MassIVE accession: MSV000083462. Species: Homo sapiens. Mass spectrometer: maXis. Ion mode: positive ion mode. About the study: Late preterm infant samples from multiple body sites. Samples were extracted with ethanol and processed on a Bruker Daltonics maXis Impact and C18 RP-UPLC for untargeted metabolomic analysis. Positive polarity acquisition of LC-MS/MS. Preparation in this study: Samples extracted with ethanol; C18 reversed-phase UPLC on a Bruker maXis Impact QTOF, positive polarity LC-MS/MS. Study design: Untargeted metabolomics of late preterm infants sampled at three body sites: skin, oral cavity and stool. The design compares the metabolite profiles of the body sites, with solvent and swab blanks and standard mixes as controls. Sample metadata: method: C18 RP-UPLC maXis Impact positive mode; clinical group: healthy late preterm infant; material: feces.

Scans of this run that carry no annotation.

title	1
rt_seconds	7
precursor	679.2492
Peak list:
485.070(1)
367.144(3)
366.141(22)
365.137(100)
339.113(1)
338.108(9)
337.105(54)
337.033(1)
243.100(1)

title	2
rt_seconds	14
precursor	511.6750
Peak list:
388.109(4)
383.103(4)
367.110(3)
366.109(13)
365.106(100)
347.092(4)
331.099(3)
307.071(3)
306.074(3)
305.073(15)
286.077(3)
265.060(4)
264.064(6)
263.062(26)
247.050(3)
246.054(4)
245.051(20)
204.087(19)
203.042(4)
187.045(5)
186.077(11)
169.034(3)
168.066(16)
161.029(4)
144.066(5)
139.058(4)
138.055(52)
126.055(7)

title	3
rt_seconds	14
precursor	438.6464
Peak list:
383.104(10)
366.141(8)
305.072(18)
265.061(8)
264.064(13)
263.062(53)
262.077(7)
256.078(9)
247.049(10)
246.054(9)
245.051(49)
215.039(8)
204.087(26)
203.040(10)
192.055(8)
187.046(19)
186.077(23)
185.030(10)
183.051(14)
173.030(8)
169.034(9)
168.065(34)
161.029(13)
144.066(20)
143.018(11)
139.057(11)
138.055(100)
126.055(21)

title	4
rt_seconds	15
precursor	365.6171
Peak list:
347.098(4)
305.080(1)
275.066(1)
265.022(1)
263.061(2)
245.054(1)
221.059(1)
205.061(1)
204.056(7)
203.053(100)
192.053(2)
187.057(3)
186.048(1)
185.100(1)
185.041(21)
184.096(8)
183.047(2)
174.049(1)
173.028(1)
161.029(2)
153.040(1)
147.041(1)
139.039(1)
138.054(3)
125.021(3)

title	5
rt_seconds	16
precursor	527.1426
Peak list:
383.105(5)
366.109(19)
365.105(100)
354.100(7)
349.110(19)
347.094(17)
346.112(12)
345.089(5)
337.107(8)
305.072(8)
281.072(5)
273.081(12)
265.082(10)
264.075(22)
263.061(13)
257.081(5)
256.081(14)
255.073(6)
247.074(5)
245.051(12)
204.088(9)
203.051(7)
200.046(5)
192.056(8)
183.050(19)
174.044(7)
168.065(5)
138.055(15)

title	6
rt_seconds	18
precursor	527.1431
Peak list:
366.109(16)
365.105(100)
354.102(19)
349.112(13)
347.098(12)
346.113(10)
345.094(8)
337.108(15)
305.071(9)
281.073(20)
279.038(8)
273.074(25)
272.066(15)
265.079(9)
264.071(33)
263.061(11)
256.078(17)
247.073(11)
245.050(14)
204.088(26)
200.045(19)
192.055(12)
191.039(19)
186.076(14)
183.048(14)
168.066(11)
144.064(8)
138.054(19)

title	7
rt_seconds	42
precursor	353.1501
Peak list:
351.206(5)
285.065(5)
238.062(6)
237.065(100)
221.078(7)
220.058(10)
219.055(96)
210.071(6)
209.070(82)
207.054(23)
197.015(6)
192.065(13)
191.060(81)
189.043(37)
173.048(14)
171.033(11)
169.039(5)
167.021(5)
165.044(5)
157.084(8)
151.027(10)
147.031(5)
133.019(12)
131.000(8)
115.009(8)
112.990(11)
105.035(7)

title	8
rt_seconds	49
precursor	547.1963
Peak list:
365.134(2)
339.108(3)
338.109(21)
337.105(100)
234.082(3)
233.078(14)

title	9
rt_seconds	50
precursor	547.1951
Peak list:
365.137(4)
339.111(3)
338.108(25)
337.105(100)
234.082(2)
233.079(12)
105.033(2)

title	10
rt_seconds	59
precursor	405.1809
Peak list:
341.165(5)
264.084(6)
263.080(42)
247.073(2)
246.073(9)
245.071(88)
237.082(2)
235.085(35)
233.076(2)
227.060(7)
219.080(3)
218.078(10)
217.075(100)
205.080(2)
200.064(3)
199.065(44)
181.053(7)
163.075(2)
159.032(2)
147.035(2)
143.103(2)
105.032(3)

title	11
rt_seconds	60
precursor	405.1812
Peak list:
341.162(3)
315.112(4)
297.101(2)
264.087(5)
263.080(34)
246.073(7)
245.070(69)
237.080(4)
236.089(3)
235.086(35)
227.063(7)
218.078(14)
217.075(100)
199.065(35)
197.015(2)
187.040(2)
181.053(10)
149.060(6)
125.098(2)
105.033(2)

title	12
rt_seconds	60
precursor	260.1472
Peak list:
235.086(13)
217.076(61)
215.028(6)
205.040(6)
199.066(23)
197.014(7)
191.060(4)
187.031(7)
180.091(52)
173.052(9)
171.087(100)
163.008(8)
162.080(10)
151.072(5)
149.061(4)
145.018(5)
144.064(13)
143.107(9)
135.082(4)
127.051(21)
125.097(13)
118.047(21)
115.007(7)
107.085(4)
105.032(5)

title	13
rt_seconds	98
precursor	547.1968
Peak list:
339.110(3)
338.110(23)
337.106(100)
334.096(2)
234.081(2)
233.080(12)
149.062(2)
139.037(1)
105.034(1)

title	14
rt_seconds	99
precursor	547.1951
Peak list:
389.091(1)
371.084(1)
365.137(1)
339.111(1)
338.110(24)
337.107(100)
334.098(3)
291.085(1)
285.071(1)
234.081(2)
233.080(15)
149.061(3)
139.041(2)
105.034(2)

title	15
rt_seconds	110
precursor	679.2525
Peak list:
367.144(3)
366.143(17)
365.137(100)
339.110(1)
338.110(9)
337.107(49)
243.099(2)

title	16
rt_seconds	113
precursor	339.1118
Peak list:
337.107(100)
285.067(4)
263.004(6)
261.032(5)
235.052(12)
217.039(7)
215.022(4)
173.018(5)
169.051(9)
167.021(6)
163.076(23)
151.010(10)
149.014(9)
141.058(7)
131.002(4)
105.033(36)

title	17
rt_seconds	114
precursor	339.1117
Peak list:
339.108(8)
337.106(100)
235.047(10)
217.037(9)
215.023(7)
191.024(8)
173.013(5)
169.019(10)
163.076(16)
151.008(8)
149.016(6)
131.001(4)
105.034(25)

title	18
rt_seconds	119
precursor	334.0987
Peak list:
261.032(1)
259.049(2)
217.040(1)
215.024(3)
197.014(2)
179.000(1)
167.072(2)
151.065(1)
150.064(11)
149.061(100)
149.019(1)
137.061(1)
106.038(2)
105.034(26)
95.050(2)

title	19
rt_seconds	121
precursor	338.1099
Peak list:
338.112(100)
263.008(18)
247.047(24)
235.050(14)
215.023(24)
197.009(21)
191.025(17)
167.024(37)
151.009(21)
149.013(31)
131.000(24)
105.033(34)

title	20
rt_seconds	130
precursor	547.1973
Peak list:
369.124(1)
339.112(4)
338.110(19)
337.107(100)
303.086(2)
235.049(1)
234.086(2)
233.079(12)
185.083(1)
149.061(1)

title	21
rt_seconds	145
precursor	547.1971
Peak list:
365.140(2)
339.113(2)
338.110(22)
338.047(1)
337.107(100)
237.110(1)
234.081(2)
233.080(12)
163.078(1)

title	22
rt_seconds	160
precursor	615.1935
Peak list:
339.115(2)
338.111(19)
337.108(100)
302.081(2)
301.076(13)
279.091(2)

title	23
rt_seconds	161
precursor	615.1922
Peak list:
339.115(2)
338.111(21)
337.107(100)
302.077(2)
301.076(13)
299.150(1)

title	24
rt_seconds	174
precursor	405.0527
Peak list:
241.041(8)
227.007(37)
225.044(7)
219.036(8)
211.996(13)
211.025(16)
209.014(8)
208.043(12)
201.046(7)
199.998(12)
193.019(8)
183.036(27)
182.027(15)
181.019(10)
176.031(9)
174.024(19)
167.030(29)
157.018(7)
156.013(100)
141.000(11)
140.018(12)
139.033(13)
127.018(7)
126.012(70)
125.005(32)
124.023(8)
112.040(21)
112.022(14)

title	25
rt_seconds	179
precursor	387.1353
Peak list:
387.138(4)
385.226(2)
385.178(1)
285.067(2)
267.076(2)
254.072(1)
251.068(1)
250.071(8)
249.066(100)
247.026(3)
233.056(2)
232.059(7)
231.056(99)
214.048(4)
213.045(35)
205.043(1)
203.060(1)
196.039(1)
195.034(9)
193.041(4)
171.035(2)
159.036(1)
153.022(1)
140.070(2)
139.009(1)
105.034(2)

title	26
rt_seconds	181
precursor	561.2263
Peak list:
528.170(2)
527.167(3)
406.151(1)
405.149(8)
389.141(5)
388.141(16)
387.136(95)
383.153(2)
339.112(2)
338.112(8)
338.080(1)
337.108(60)
305.096(3)
285.061(1)
277.070(2)
267.152(1)
267.076(3)
251.096(2)
251.069(3)
250.071(11)
249.068(100)
232.059(4)
231.057(47)
213.045(12)
195.035(2)
167.071(3)
163.077(2)
149.061(3)

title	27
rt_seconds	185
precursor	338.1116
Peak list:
338.113(100)
235.088(46)
215.029(20)
193.085(19)
149.014(37)
137.065(19)
133.066(19)
105.035(42)
93.069(17)

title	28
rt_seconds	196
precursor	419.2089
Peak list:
419.207(56)
417.124(8)
321.128(6)
313.144(5)
278.122(7)
277.097(8)
275.088(5)
265.709(26)
265.206(100)
265.077(5)
251.081(13)
249.113(9)
244.182(35)
235.178(23)
233.077(9)
207.159(7)
207.056(6)
205.096(7)
193.081(5)
183.079(5)
182.072(5)
181.063(6)
181.039(6)
180.985(5)
167.070(17)
161.067(8)
160.059(10)
149.059(7)

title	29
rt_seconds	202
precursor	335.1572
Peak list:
335.158(79)
313.141(19)
291.131(15)
277.098(18)
269.119(14)
260.114(12)
252.087(7)
251.082(27)
247.101(9)
238.096(8)
233.071(16)
225.064(7)
215.024(13)
207.058(19)
197.016(7)
183.080(12)
181.041(14)
174.076(8)
167.027(7)
166.058(8)
161.068(26)
160.061(8)
150.065(64)
149.062(100)
149.014(10)
139.055(7)
106.038(17)
105.034(53)

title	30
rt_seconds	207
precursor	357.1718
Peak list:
357.171(100)
355.284(12)
335.658(13)
335.158(20)
321.125(8)
313.146(10)
305.161(8)
277.098(17)
260.112(17)
251.084(35)
238.099(17)
233.073(14)
207.060(12)
196.086(9)
189.044(13)
183.078(16)
182.073(13)
163.077(46)
163.029(10)
162.071(8)
161.069(18)
160.059(14)
139.055(11)
135.081(10)
111.045(11)
105.035(56)
99.044(8)
69.034(7)

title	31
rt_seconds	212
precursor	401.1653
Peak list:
399.194(4)
384.173(2)
383.167(16)
381.183(3)
373.181(3)
365.155(3)
357.188(3)
355.174(8)
337.161(6)
330.111(3)
316.094(2)
315.089(7)
263.086(3)
249.095(7)
247.104(9)
245.072(3)
231.090(3)
230.096(3)
229.095(9)
227.060(2)
217.088(7)
212.100(11)
211.096(100)
205.088(3)
202.063(3)
167.072(7)
163.076(3)
159.080(2)

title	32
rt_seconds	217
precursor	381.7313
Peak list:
379.215(18)
379.178(20)
365.158(18)
359.687(18)
359.191(34)
291.091(15)
284.142(29)
277.099(75)
262.133(16)
251.083(65)
240.114(15)
233.074(40)
227.106(13)
225.049(22)
221.140(14)
218.102(23)
207.054(50)
196.089(32)
177.114(37)
174.074(19)
163.031(16)
159.000(25)
145.021(15)
144.080(17)
133.087(100)
107.050(50)
102.069(22)
89.061(66)

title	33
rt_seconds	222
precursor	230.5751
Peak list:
219.015(1)
217.026(1)
216.029(6)
215.026(76)
201.008(2)
199.017(1)
198.017(3)
197.015(52)
181.041(4)
180.009(3)
179.004(30)
163.029(6)
160.993(13)
150.065(9)
149.061(57)
145.019(3)
137.015(2)
119.002(3)
117.001(3)
106.038(10)
105.035(100)
100.992(2)
96.054(1)
95.050(12)
77.040(9)
56.967(2)

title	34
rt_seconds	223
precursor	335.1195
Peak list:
286.072(6)
285.068(52)
268.061(5)
267.057(37)
249.047(7)
233.036(4)
232.070(2)
231.076(5)
230.073(100)
225.068(10)
216.029(5)
215.025(59)
207.057(15)
198.019(3)
197.015(41)
181.041(15)
180.007(2)
179.004(25)
163.030(22)
160.994(10)
150.065(3)
149.062(21)
145.019(9)
119.003(2)
106.038(6)
105.035(93)
95.050(4)
77.040(2)

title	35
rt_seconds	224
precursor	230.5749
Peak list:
219.019(1)
217.025(1)
216.029(8)
215.025(69)
202.017(1)
201.008(1)
198.019(4)
197.015(48)
184.005(1)
181.041(2)
180.008(2)
179.004(30)
163.030(5)
161.996(1)
160.994(13)
150.065(6)
149.061(47)
145.017(2)
137.014(1)
119.003(3)
117.003(3)
106.038(11)
105.035(100)
100.991(3)
95.050(10)
77.040(7)

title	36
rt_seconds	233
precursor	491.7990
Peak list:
490.259(8)
489.260(20)
469.262(11)
385.056(8)
321.124(11)
311.118(10)
311.081(19)
285.071(14)
281.174(16)
279.133(10)
277.099(11)
251.077(13)
227.111(12)
221.140(9)
207.058(9)
177.115(43)
175.101(10)
167.072(9)
166.092(9)
155.101(13)
149.062(13)
144.081(20)
133.088(100)
124.083(16)
121.069(9)
102.069(10)
89.060(73)
87.048(15)

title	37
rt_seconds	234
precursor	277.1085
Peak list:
277.110(100)
237.095(4)
225.093(6)
215.025(8)
211.078(19)
199.075(4)
197.013(9)
191.091(4)
149.101(6)
146.063(5)
145.103(4)
135.081(4)
123.082(4)
119.088(5)
116.064(4)
107.049(7)
105.074(4)
105.035(7)
97.067(4)
81.073(4)

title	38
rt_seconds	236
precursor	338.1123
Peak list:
338.112(100)
336.191(74)
335.189(39)
285.069(41)
267.062(23)
247.094(17)
215.026(66)
197.014(68)
187.116(17)
179.002(29)
149.100(22)
131.001(21)
123.083(25)
123.043(17)
107.049(21)
105.035(18)

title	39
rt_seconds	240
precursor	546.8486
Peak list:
545.300(2)
496.282(1)
478.270(3)
460.257(2)
339.114(3)
338.113(18)
337.109(100)
335.244(1)
335.187(1)
234.082(1)
233.082(16)
177.116(3)
155.101(1)
144.079(2)
133.088(6)
124.082(2)
89.061(5)

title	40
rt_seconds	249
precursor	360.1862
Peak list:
283.090(4)
181.125(3)
164.080(10)
163.077(100)
153.093(3)
149.060(5)
145.104(4)
135.115(3)
135.081(3)
133.103(5)
125.097(4)
123.083(7)
109.067(4)
106.038(5)
105.035(62)

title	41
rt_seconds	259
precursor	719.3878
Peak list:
407.206(3)
405.195(3)
351.216(5)
335.189(3)
299.143(3)
281.187(3)
205.092(8)
204.089(100)
187.083(2)
186.077(7)
169.072(3)
168.067(5)
149.062(2)
144.067(2)
138.056(12)
126.056(38)
89.061(3)
84.047(3)

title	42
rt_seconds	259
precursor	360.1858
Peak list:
277.178(3)
215.026(3)
179.075(4)
164.080(13)
163.112(4)
163.078(100)
161.097(4)
159.085(3)
149.061(5)
135.083(3)
133.106(4)
123.078(3)
119.082(3)
109.102(3)
109.067(4)
107.088(6)
106.040(4)
105.035(85)
95.085(3)

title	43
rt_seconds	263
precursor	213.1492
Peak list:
150.067(8)
149.061(43)
137.099(2)
135.116(2)
133.104(2)
119.059(1)
109.068(2)
107.087(2)
106.038(10)
105.070(1)
105.035(100)
99.046(1)
95.050(11)
93.070(2)
91.056(3)
79.055(2)
77.040(5)
71.049(2)

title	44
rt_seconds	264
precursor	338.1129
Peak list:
338.115(100)
336.191(65)
291.122(31)
273.103(27)
267.050(25)
197.012(50)
179.003(24)
177.094(29)
167.075(56)
163.078(34)
157.102(45)
149.062(40)
139.073(25)
137.062(30)
135.080(26)
127.076(25)
105.034(29)

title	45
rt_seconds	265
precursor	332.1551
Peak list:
209.118(3)
150.065(11)
149.062(100)
133.108(1)
106.038(2)
105.035(24)
95.051(1)

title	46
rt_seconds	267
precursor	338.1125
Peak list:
338.114(100)
336.192(71)
253.027(50)
215.026(42)
209.031(36)
177.091(28)
163.078(32)
150.989(61)
148.992(28)
125.062(31)
111.081(31)
105.035(60)

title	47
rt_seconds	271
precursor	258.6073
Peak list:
233.036(4)
229.041(3)
219.019(1)
217.026(1)
216.029(5)
215.026(59)
211.031(2)
209.072(2)
198.018(4)
197.015(39)
193.019(2)
191.061(2)
179.004(24)
164.081(5)
163.078(37)
160.993(10)
151.030(2)
149.014(1)
133.020(2)
131.002(1)
112.993(2)
106.038(9)
105.035(100)
95.050(6)
77.039(3)

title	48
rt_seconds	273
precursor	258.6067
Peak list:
233.036(3)
229.041(2)
219.020(2)
216.029(5)
215.026(59)
211.030(4)
209.072(3)
198.019(3)
197.015(42)
193.021(2)
191.063(3)
180.008(2)
179.004(23)
164.081(5)
163.078(33)
160.993(10)
151.030(3)
149.014(1)
133.019(3)
131.003(2)
117.004(2)
115.007(2)
112.991(2)
106.038(8)
105.035(100)
95.050(7)
77.040(4)
56.968(1)

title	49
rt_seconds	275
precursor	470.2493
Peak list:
467.255(2)
467.214(2)
417.130(4)
399.116(5)
397.314(2)
372.227(2)
371.223(12)
331.187(3)
313.100(2)
295.091(5)
263.082(3)
262.120(9)
261.113(100)
258.106(10)
251.127(3)
234.087(3)
233.082(31)
215.024(5)
202.110(3)
197.089(3)
197.014(5)
175.113(4)
163.082(2)
157.100(2)
149.064(3)
123.119(3)
119.088(3)
105.034(4)

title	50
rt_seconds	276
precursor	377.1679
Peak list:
319.055(4)
314.104(3)
313.100(26)
296.094(6)
295.089(43)
289.135(2)
277.078(8)
259.108(7)
258.106(100)
255.057(4)
233.036(4)
216.030(6)
215.026(62)
209.071(11)
206.091(10)
198.018(3)
197.086(23)
197.015(38)
191.062(10)
179.004(21)
173.051(3)
166.059(3)
163.077(3)
160.994(10)
157.054(3)
154.078(3)
145.072(8)
105.035(22)

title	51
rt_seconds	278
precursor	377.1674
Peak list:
319.055(4)
314.105(4)
313.100(30)
296.094(8)
295.090(55)
277.079(10)
259.108(6)
258.106(100)
255.058(5)
237.046(4)
233.037(5)
216.030(6)
215.026(71)
209.072(12)
207.058(3)
206.091(14)
198.019(3)
197.086(22)
197.015(48)
191.062(11)
189.047(3)
179.004(25)
173.051(4)
163.077(11)
160.993(10)
154.077(5)
145.073(8)
105.035(27)
